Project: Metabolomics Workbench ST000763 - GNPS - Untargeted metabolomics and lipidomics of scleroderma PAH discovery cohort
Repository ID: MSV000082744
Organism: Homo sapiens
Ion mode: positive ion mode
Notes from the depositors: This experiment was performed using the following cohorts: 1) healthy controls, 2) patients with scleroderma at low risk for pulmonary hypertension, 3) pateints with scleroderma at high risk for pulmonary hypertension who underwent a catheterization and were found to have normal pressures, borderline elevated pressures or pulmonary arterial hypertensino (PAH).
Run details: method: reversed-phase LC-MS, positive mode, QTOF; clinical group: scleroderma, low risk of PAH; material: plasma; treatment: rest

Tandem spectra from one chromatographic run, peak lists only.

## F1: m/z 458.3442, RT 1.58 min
strong (>30%): 441.3175 458.3442
medium (5-30%): 165.0889 278.2052 315.1835 423.3476 441.2362
weak (<5%): 119.0830 121.0642 217.1927 235.2048 281.2450 291.2378 337.2516 338.2271 361.3273 405.3380 441.3606

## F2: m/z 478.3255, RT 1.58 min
strong (>30%): 461.1849 478.3236
medium (5-30%): 321.0305 377.0932 405.1216 433.1554 436.1744
weak (<5%): 88.1131 147.0207 163.0137 183.0418 223.0523 229.0015 279.1104 335.1760 337.2731 349.0557 419.2546

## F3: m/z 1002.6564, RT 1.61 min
strong (>30%): 1002.6548
medium (5-30%): 496.3366 518.3219 991.6689
weak (<5%): 104.1087 184.0758 459.2481 478.3329 497.3381 510.3597 519.3175 534.2833 534.3066 616.1707 754.9916 910.5497 992.6767 999.4655

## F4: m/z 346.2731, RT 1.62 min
strong (>30%): 346.2732
medium (5-30%): 98.9830 174.9918 252.9965 329.0094
weak (<5%): 55.0598 121.1025 131.0860 135.1161 176.9926 204.0961 217.1529 251.0006 253.0062 279.2278 311.2807 329.0837 329.2521

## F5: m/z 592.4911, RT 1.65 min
strong (>30%): 279.2310 533.2601 557.4557
medium (5-30%): 277.2149 413.1942 539.4505 575.4692
weak (<5%): 95.0852 104.1072 119.0868 297.2365 339.1356 449.3685 463.3736 539.4267 547.2653 547.2772 556.4458

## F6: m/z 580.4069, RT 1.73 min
strong (>30%): 522.3542
medium (5-30%): 184.0725 504.3439 580.4061
weak (<5%): 104.1074

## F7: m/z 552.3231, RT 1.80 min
strong (>30%): 552.3201
medium (5-30%): 88.1129 509.2578 535.3956 535.4181
weak (<5%): 119.0841 235.1472 237.1666 427.3356 439.2098 491.2563 492.1415 492.1568 492.1816 492.2484 499.4219 517.4069 535.3311

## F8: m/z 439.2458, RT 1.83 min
strong (>30%): 319.1942
medium (5-30%): 379.2165 439.2474

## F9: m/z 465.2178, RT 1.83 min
strong (>30%): 220.1257 235.1490 331.1459 465.2175
medium (5-30%): 119.0843 197.0747 222.1421 223.1476 225.0713 237.1635 259.0116 263.0925 281.1071 299.1166 313.1344 430.3470 448.3485
weak (<5%): 131.0853

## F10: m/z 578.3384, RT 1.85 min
strong (>30%): 578.3389
medium (5-30%): 88.1136 298.2760 393.0898 449.1561 477.1677 491.2208 520.3401 532.3103
weak (<5%): 184.0771 433.1556 457.2027 457.2201 518.2684 521.3348 533.2997 561.2352 561.4210

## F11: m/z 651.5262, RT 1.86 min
strong (>30%): 651.5338
medium (5-30%): 59.0627 184.0716 219.1747 349.2103 595.2559 595.2678
weak (<5%): 163.1140 185.0757 309.2292 325.2108 353.1879 371.2458 468.1510 539.1904 539.2140 633.4323 634.3207

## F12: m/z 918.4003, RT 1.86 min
strong (>30%): 638.1595 918.3973
medium (5-30%): 594.1673
weak (<5%): 521.1399 532.3404 579.1538 656.1769 915.4462

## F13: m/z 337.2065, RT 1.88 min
strong (>30%): 319.1930 320.2850
medium (5-30%): 89.0625 136.9921 151.0059 151.0977 152.0983 153.0221 156.9810 165.0141 170.9948 185.0134 191.0302 201.0436 250.2333 254.1475 279.0951 335.1520

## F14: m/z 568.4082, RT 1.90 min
strong (>30%): 510.3561
medium (5-30%): 184.0732 492.3445 568.4103
weak (<5%): 104.1071

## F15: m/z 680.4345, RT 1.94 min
strong (>30%): 540.3196 680.4422
medium (5-30%): 104.1076 184.0721 532.3506 540.8246 591.1692 621.4161 622.4117
weak (<5%): 249.1397 262.0868 399.2883 473.2619 492.2648 532.3414 534.3494 548.3104 603.1649

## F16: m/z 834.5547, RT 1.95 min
strong (>30%): 532.3374 834.5563
medium (5-30%): 451.2211 473.2652
weak (<5%): 104.1070 495.2295 504.3421 510.3542 533.3304 554.3162 831.8651

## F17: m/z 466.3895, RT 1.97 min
strong (>30%): 403.3573 413.3415 431.3521 449.3628 466.3947
medium (5-30%): 279.2322 385.3447 389.3406 395.3319
weak (<5%): 123.1172 163.1510 189.1597 213.1619 239.1548 315.2376 319.2668 333.2865 343.2669

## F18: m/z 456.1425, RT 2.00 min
strong (>30%): 399.0777 415.1080 456.1372
medium (5-30%): 299.0255 369.0676 443.1149
weak (<5%): 196.9465 221.0779 359.0436 433.1262

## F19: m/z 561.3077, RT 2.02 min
strong (>30%): 561.3102
medium (5-30%): 59.0636
weak (<5%): 503.2569 532.3253 532.3421

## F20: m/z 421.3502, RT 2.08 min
strong (>30%): 421.3478
medium (5-30%): 89.0616 133.0891 195.1133 239.1513 250.1518 257.0034 303.2184 320.1763 320.1940 326.0419 338.1754 338.2118 385.3051
weak (<5%): 112.0437 321.2544 338.1884 361.2247

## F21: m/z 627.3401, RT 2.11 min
strong (>30%): 627.3457
medium (5-30%): 97.0765 139.1259
weak (<5%): 118.0963 119.0913 531.2861 546.4455 567.2979 610.2526

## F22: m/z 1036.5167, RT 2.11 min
strong (>30%): 531.2739 548.3005
medium (5-30%): 397.2005 1036.5110
weak (<5%): 119.0852 411.1812

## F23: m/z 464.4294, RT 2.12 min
strong (>30%): 88.1128 171.1379 292.3018 310.3104 446.3022 464.4314
medium (5-30%): 401.3381 411.3291 429.3393 447.3232 447.3463
weak (<5%): 223.1627 277.1745 311.2345 341.0117 381.2290 404.2465 429.3140

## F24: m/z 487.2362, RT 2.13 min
strong (>30%): 487.2381
medium (5-30%): 217.0990 235.1084 281.0701
weak (<5%): 133.0410 135.1178 149.0346 151.0531 197.0132 225.0636 295.1945 416.3667 427.2014 427.2197 431.1803 469.2300 470.3948 485.6781

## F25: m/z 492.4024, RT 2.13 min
strong (>30%): 251.2006 307.1100 363.1712 419.2347 475.2931 475.3800
medium (5-30%): 223.1703 239.1595 251.0486 295.1896 378.1025 421.3394 433.1545 433.2632 439.3489 439.3683 457.3655 475.3358

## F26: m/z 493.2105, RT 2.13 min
strong (>30%): 377.0909 433.1548
medium (5-30%): 215.1425 223.0524 271.2050 279.1139 321.0294 335.1767 493.2128
weak (<5%): 193.0403 213.1620 243.1753 476.3021

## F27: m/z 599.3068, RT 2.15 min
strong (>30%): 531.2733 599.3076
medium (5-30%): 69.0469 119.0855 219.1723 411.1868 539.2786 539.3438 581.4515 582.2466
weak (<5%): 111.0959 133.0645 263.1223 397.1968 455.1236 455.1555 511.2013 563.3658

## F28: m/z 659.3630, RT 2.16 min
strong (>30%): 129.1019 129.1378 599.2937 600.3273
medium (5-30%): 128.1171 302.2148 343.1988 345.1994 345.2184 447.2289 448.2234 476.3355 531.2838 539.3530 599.3311 599.3682 601.4503 623.4902

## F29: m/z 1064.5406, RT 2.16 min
strong (>30%): 532.3400 533.3411 534.3379 576.3267
medium (5-30%): 531.2736 534.3906 546.3566 554.2614 1004.6604
weak (<5%): 119.0865 473.2636 474.2752 531.3953 551.4100 553.2410 553.2642 555.2603 1004.6245

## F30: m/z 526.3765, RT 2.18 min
strong (>30%): 509.1860 526.3771
medium (5-30%): 184.0728 185.0771 186.0789 453.1245
weak (<5%): 198.0884 199.0913 321.0289 327.2019 508.3689 509.3998

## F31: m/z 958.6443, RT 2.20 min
strong (>30%): 428.3751
medium (5-30%): 546.3522 958.6323
weak (<5%): 702.4045 830.5250 860.5496 876.6072 897.6202 898.5338 898.6046 898.6530 898.6861

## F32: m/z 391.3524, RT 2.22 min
strong (>30%): 149.0229
medium (5-30%): 59.0632 167.0343 279.1594 391.3539
weak (<5%): 71.0872 121.0258 261.1533 350.3055

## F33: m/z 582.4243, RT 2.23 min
strong (>30%): 524.3713
medium (5-30%): 184.0729 506.3635 582.4253

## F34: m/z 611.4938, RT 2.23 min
strong (>30%): 295.1945 551.4345
medium (5-30%): 524.3701 558.4507 576.4695 594.4811
weak (<5%): 184.0724 313.2053 355.2179 553.2616

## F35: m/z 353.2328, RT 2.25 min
strong (>30%): 295.1931
medium (5-30%): 270.1895 293.1553 297.1358 335.2955 336.2503 336.2990
weak (<5%): 84.0863 156.0987 210.0459 226.1556 252.0968 252.1348 270.1148 293.2036 311.1894 336.2201 336.2770

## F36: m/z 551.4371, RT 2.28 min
strong (>30%): 295.1947 534.2914 551.4368
medium (5-30%): 119.0860 120.0897 184.0732
weak (<5%): 59.0639 237.1661 238.1664 309.1315 400.2138 414.2074 487.2796 506.3565 507.3656 533.3755 533.4297 533.4603

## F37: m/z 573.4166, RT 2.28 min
strong (>30%): 453.1868
medium (5-30%): 317.1877 453.2143 513.1584 513.2009 513.3281 513.3455 514.2867 519.4200 537.4291 541.3929 554.3360 555.4460
weak (<5%): 119.0818 279.2370 289.1464 513.2465 562.3183

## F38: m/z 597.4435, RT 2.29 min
strong (>30%): 597.4484
medium (5-30%): 524.3713 561.4883 579.4974
weak (<5%): 281.2575 401.3412 403.3533 419.3507 493.1636 510.3434 537.1903 537.2870 537.3606 539.2306 543.4788 544.4841 562.4822 580.4843

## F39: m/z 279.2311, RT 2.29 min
strong (>30%): 98.9763 149.0234 158.9971 159.0329 201.0445
medium (5-30%): 88.1125 205.0860 219.0157 219.0532 219.0930 237.1705
weak (<5%): 54.9881 81.0700 121.0286 129.0721 173.0558 222.1690

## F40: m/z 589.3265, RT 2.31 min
strong (>30%): 589.3285
medium (5-30%): 59.0630
weak (<5%): 531.2704 547.3630 587.4500

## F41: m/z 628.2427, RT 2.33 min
strong (>30%): 415.2553 628.2429
medium (5-30%): 133.0858 487.2805 516.2753 546.3539 611.4760
weak (<5%): 89.0607 177.1126 221.1370 268.3001 327.1969 371.2348 406.3090 465.2376 518.2765 568.3348 626.4894

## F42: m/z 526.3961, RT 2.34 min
strong (>30%): 184.0735 185.0758 508.3650
medium (5-30%): 86.0982 104.1073 105.1110 125.0007 186.0776 343.3120
weak (<5%): 524.7007

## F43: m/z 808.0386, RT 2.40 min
strong (>30%): 546.3535 808.0366
medium (5-30%): 487.2783
weak (<5%): 547.3668

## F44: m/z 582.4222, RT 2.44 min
strong (>30%): 524.3727
medium (5-30%): 184.0734 300.2914 506.3600 582.4255
weak (<5%): 104.1079

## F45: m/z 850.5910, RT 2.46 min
strong (>30%): 546.3531 850.5889
medium (5-30%): 465.2360 487.2833 568.3361 791.4490
weak (<5%): 104.1094 667.4553 790.4045 833.4266

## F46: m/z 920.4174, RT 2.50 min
strong (>30%): 638.1611 920.4125
medium (5-30%): 531.2705 594.1707 637.3079
weak (<5%): 521.1310 521.1498 532.2722 545.4260 548.2966 581.2453 638.3204 654.3375 656.1689 659.2991 860.5347

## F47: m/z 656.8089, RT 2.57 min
strong (>30%): 581.2413 583.2500 637.3055 639.3112 640.3150
medium (5-30%): 525.1781 527.1824 582.2474 584.2548 638.3069 654.3336 656.8098
weak (<5%): 337.0229 393.0872 526.1816 528.1885 648.2961

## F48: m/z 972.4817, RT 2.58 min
strong (>30%): 637.3041 654.3314
medium (5-30%): 581.2426 638.3116 972.4805
weak (<5%): 525.1757 655.3340

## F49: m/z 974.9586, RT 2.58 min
strong (>30%): 637.3061 659.2867 974.9578
medium (5-30%): 581.2420 638.3091 639.3124 654.3301 660.2912
weak (<5%): 525.1765 655.3357 966.4396

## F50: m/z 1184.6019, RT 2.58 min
strong (>30%): 531.2737 1184.5991
medium (5-30%): 397.2010 548.3009 637.3060
weak (<5%): 119.0853 411.1768

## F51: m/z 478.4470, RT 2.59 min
strong (>30%): 88.1136 478.4489
medium (5-30%): 418.1909
weak (<5%): 325.2772 348.3020 381.3597 395.2249 418.1729 443.3390 443.3541

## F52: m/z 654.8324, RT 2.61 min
strong (>30%): 581.2425 637.3046 638.3093
medium (5-30%): 337.0250 393.0871 525.1804 526.1850 582.2468
weak (<5%): 469.1189 654.8281

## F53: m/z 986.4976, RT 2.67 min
strong (>30%): 637.3041 682.3646 986.5093
medium (5-30%): 581.2460 638.3078 654.3329 659.2834 660.2925 684.3660 942.2587
weak (<5%): 350.3248 655.3422 660.2668 683.3611 926.4728 926.6704 926.6954 942.3389

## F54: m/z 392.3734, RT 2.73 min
strong (>30%): 149.0229 150.0265 392.3719
medium (5-30%): 167.0348 168.0369 271.9415 280.1649
weak (<5%): 57.0736 71.0878 88.1140 151.0973 261.1530 262.1555 267.1504 279.1575 309.1555 309.1949 357.2955

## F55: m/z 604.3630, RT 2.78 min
strong (>30%): 604.3629
medium (5-30%): 74.0982 531.2748
weak (<5%): 88.1136 119.0863 133.0646 184.0726 263.1303 307.1206 324.2860 461.2172 519.4103 531.3145 544.1309 559.3160

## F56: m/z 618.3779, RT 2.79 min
strong (>30%): 88.1132 618.3791
weak (<5%): 531.2763

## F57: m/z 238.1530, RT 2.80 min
strong (>30%): 196.1513 238.1568
medium (5-30%): 84.0842 88.1188 95.0273 112.0495 113.0362 137.0322 137.0726 154.0650 154.0950 155.1201 179.0748 192.1505 196.1127 196.1380 196.9166 221.1576

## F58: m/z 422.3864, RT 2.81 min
strong (>30%): 319.2820 422.3890
medium (5-30%): 88.1138 89.0625 149.0226 151.0966 301.2705 315.0048 320.1913 321.2079 335.2111 339.1662 339.2221 404.3582 405.3260 405.3520 405.3704 405.3842

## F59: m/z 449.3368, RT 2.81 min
strong (>30%): 59.0636 431.3537
medium (5-30%): 84.0853 147.1197 366.1664 366.2056 403.3549 413.3128 413.3517
weak (<5%): 238.9455

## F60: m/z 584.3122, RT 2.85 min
strong (>30%): 539.2520 584.3141
medium (5-30%): 159.0795 175.0143 231.0771 483.1917
weak (<5%): 107.0493 287.1524 567.4504
